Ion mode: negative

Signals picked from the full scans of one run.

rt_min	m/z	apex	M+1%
13.26	485.281	6.9e1	32
13.28	170.838	3.9e1	-
13.34	485.290	6.3e1	-
13.56	485.288	5.2e1	-
13.61	117.931	3.8e1	-
13.62	117.928	4.2e1	-
13.70	100.934	5.5e1	-
13.88	134.895	4.3e1	-
13.90	117.929	4.1e1	-
14.01	134.896	5.7e1	-
14.23	134.894	5.9e1	-
14.28	325.187	4.5e1	-
14.28	117.928	4.4e1	-
14.43	405.273	3.8e1	-
14.57	199.854	4.1e1	-
14.59	117.930	4.0e1	-
14.74	405.266	5.1e1	-
14.78	405.273	5.7e1	-
14.80	325.192	4.9e1	-
14.83	325.189	4.5e1	-
14.87	405.269	5.8e1	-
14.90	199.854	5.3e1	-
14.90	200.857	4.5e1	-
14.92	325.194	4.4e1	-
14.97	125.930	4.0e1	-
14.98	199.851	5.6e1	-
15.07	325.188	4.7e1	-
15.11	199.856	7.6e1	-
15.12	293.180	3.9e1	-
15.22	144.925	4.8e1	-
15.22	293.185	4.4e1	-
15.23	395.263	5.5e1	-
15.23	136.894	4.3e1	-
15.24	200.861	6.8e1	-
15.29	199.856	7.7e1	-
15.32	325.191	4.5e1	-
15.41	125.930	5.1e1	-
15.41	144.924	4.5e1	-
15.43	116.925	3.7e2	-
15.44	274.793	3.8e1	27
15.45	112.987	3.7e1	-
15.48	405.274	1.3e2	-
15.49	114.936	4.3e1	-
15.50	199.853	9.4e1	-
15.56	216.855	6.0e1	-
15.56	293.179	4.4e1	-
15.59	199.854	8.9e1	-
15.65	325.184	3.7e1	-
15.66	117.928	8.5e1	-
15.67	101.934	3.9e1	-
15.72	199.854	8.6e1	-
15.73	406.273	3.9e1	-
15.81	405.272	1.3e2	-
15.81	355.162	5.6e1	-
15.81	216.856	4.9e1	-
15.85	144.927	4.2e1	-
15.89	125.930	4.5e1	-
15.90	405.271	1.3e2	-
15.92	200.859	1.2e2	-
15.94	144.924	3.9e1	-
15.95	101.933	4.4e1	-
15.96	467.320	1.7e2	31
15.96	199.853	9.6e1	-
16.00	216.853	3.8e1	-
16.07	655.510	4.2e1	-
16.08	101.935	4.5e1	-
16.15	125.927	3.8e1	-
16.22	125.932	3.9e1	-
16.23	805.625	3.8e1	-
16.25	234.824	4.2e1	-
16.28	113.928	4.8e1	-
16.29	683.511	2.5e2	54
16.30	741.438	4.5e1	-
16.31	200.862	1.1e2	-
16.36	101.933	4.5e1	-
16.38	572.434	3.5e2	42
16.44	423.330	7.8e1	-
16.46	495.317	2.3e2	35
16.49	613.468	4.5e1	-
16.51	805.621	4.1e1	78
16.55	495.326	5.0e1	-
16.56	184.866	3.8e1	-
16.57	901.682	4.5e1	-
16.59	451.322	1.0e3	35
16.59	101.932	4.2e1	-
16.60	713.487	4.4e1	-
16.62	495.321	4.4e1	-
16.63	467.345	7.0e1	-
16.72	234.821	4.3e1	-
16.73	683.514	4.3e1	-
16.75	199.850	5.5e1	-
16.77	805.629	6.5e1	-
16.83	697.520	4.4e1	-
16.83	113.926	4.3e1	-
16.84	405.267	1.0e2	-
16.84	101.934	4.7e1	-
16.84	465.344	4.5e1	-
16.89	806.626	4.8e1	66
16.89	199.852	5.7e1	-
16.92	437.344	4.7e2	36
16.92	452.333	3.8e1	-
16.98	781.475	9.9e1	-
16.99	791.498	1.1e3	46
16.99	719.439	2.2e2	49
16.99	679.409	2.0e2	40
16.99	639.379	6.4e1	34
16.99	783.469	5.2e1	-
17.00	685.379	9.6e1	-
17.03	200.859	1.6e2	-
17.03	112.986	1.4e2	-
17.03	495.350	1.4e2	35
17.03	117.925	6.3e1	-
17.03	406.272	4.7e1	-
17.04	134.894	3.0e2	13
17.04	100.932	2.6e2	-
17.04	218.827	6.9e1	-
17.04	197.812	4.3e1	-
17.05	466.343	7.2e2	22
17.05	199.853	1.2e2	-
17.05	113.928	5.9e1	-
17.05	201.857	5.3e1	-
17.05	981.589	4.0e1	-
17.06	234.824	7.7e1	-
17.06	452.412	4.1e1	-
17.06	697.519	7.7e1	-
17.07	479.322	2.6e2	36
17.08	699.508	5.2e1	-
17.11	201.860	3.8e1	-
17.14	481.335	3.9e2	-
17.17	485.299	3.8e1	-
17.18	451.358	6.2e2	32
17.20	144.925	6.4e1	-
17.21	234.820	6.2e1	-
17.22	437.340	3.9e1	-
17.22	117.923	5.3e1	-
17.23	101.933	5.3e1	-
17.24	669.532	2.7e2	49
17.24	479.352	1.4e2	42
17.25	807.634	4.1e1	-
17.28	199.855	8.1e1	-
17.28	218.826	4.7e1	-
17.28	406.278	4.5e1	-
17.28	805.625	9.9e1	68
17.32	806.636	5.8e1	-
17.33	699.506	5.6e1	49
17.33	144.928	4.9e1	-
17.38	697.519	8.7e1	48
17.38	683.506	3.8e1	-
17.39	234.823	6.0e1	-
17.43	467.324	7.0e1	-
17.43	806.628	6.2e1	-
17.47	667.522	3.8e1	-
17.48	819.528	2.3e2	53
17.48	485.283	3.8e1	-
17.49	707.444	5.3e1	-
17.52	806.626	5.9e1	-
17.55	135.898	3.9e1	-
17.55	481.339	3.9e1	-
17.55	669.498	1.6e2	47
17.58	451.337	4.4e1	-
17.60	123.904	6.2e1	-
17.60	125.903	5.2e1	-
17.60	485.291	4.5e1	-
17.61	114.937	6.5e1	-
17.62	405.271	2.1e2	26
17.62	134.864	5.6e1	-
17.64	529.427	4.1e1	-
17.69	697.490	3.0e2	53
17.72	144.925	6.1e1	-
17.73	613.432	3.9e1	-
17.77	805.631	1.1e2	56
17.82	110.942	5.2e2	-
17.82	102.912	4.1e2	-
17.82	146.904	4.0e2	-
17.82	104.910	3.2e2	-
17.82	114.941	2.5e2	-
17.82	790.576	8.9e1	-
17.83	180.864	6.4e2	-
17.83	178.866	5.4e2	-
17.83	182.861	4.6e2	-
17.83	136.873	4.5e2	-
17.83	134.875	4.1e2	-
17.83	138.870	3.7e2	-
17.83	324.767	2.0e2	-
17.83	184.861	2.0e2	-
17.83	140.870	1.5e2	-
17.83	145.932	1.0e2	-
17.83	157.931	9.6e1	-
17.83	168.838	3.9e2	-
17.83	174.831	2.6e2	-
17.83	146.939	7.3e1	-
17.84	172.834	3.2e2	-
17.84	115.922	1.2e2	-
17.84	173.873	6.5e1	-
17.84	117.933	6.4e1	-
17.85	170.836	3.4e2	-
17.86	141.872	5.0e1	-
17.87	116.928	2.0e2	-
17.87	134.895	1.9e2	-
17.87	241.800	1.3e2	-
